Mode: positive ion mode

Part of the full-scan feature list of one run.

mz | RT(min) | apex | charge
165.992 | 12.11 | 1.6e1 | -
158.006 | 12.11 | 1.2e1 | -
258.893 | 12.11 | 6.4e0 | -
213.891 | 12.11 | 5.1e0 | -
498.382 | 12.12 | 2.7e1 | -
441.354 | 12.12 | 1.1e1 | -
446.319 | 12.12 | 9.1e0 | -
484.378 | 12.13 | 2.1e1 | -
350.328 | 12.13 | 8.3e0 | -
522.346 | 12.14 | 4.2e1 | -
111.521 | 12.14 | 3.6e1 | -
140.993 | 12.14 | 2.6e1 | -
433.227 | 12.14 | 2.4e1 | -
188.977 | 12.14 | 6.6e0 | -
102.509 | 12.14 | 5.1e0 | -
449.284 | 12.14 | 4.4e0 | 1
405.258 | 12.14 | 4.1e0 | -
112.090 | 12.14 | 4.1e0 | -
616.434 | 12.14 | 3.0e0 | -
146.982 | 12.15 | 5.1e0 | -
484.389 | 12.16 | 1.9e1 | -
110.520 | 12.16 | 6.1e0 | -
401.291 | 12.17 | 3.5e1 | -
579.303 | 12.17 | 2.3e1 | -
597.303 | 12.17 | 1.1e1 | -
102.033 | 12.17 | 7.1e0 | -
595.257 | 12.17 | 3.0e0 | -
366.321 | 12.18 | 2.5e1 | -
171.994 | 12.18 | 5.1e0 | -
182.975 | 12.19 | 3.1e1 | -
424.361 | 12.19 | 2.1e1 | -
145.956 | 12.19 | 1.4e1 | -
523.342 | 12.19 | 1.4e1 | -
322.302 | 12.19 | 9.1e0 | -
379.311 | 12.19 | 2.8e1 | -
156.992 | 12.19 | 1.5e1 | -
153.979 | 12.19 | 1.2e1 | -
353.305 | 12.19 | 3.0e0 | -
241.887 | 12.20 | 2.6e1 | -
126.963 | 12.20 | 8.1e0 | -
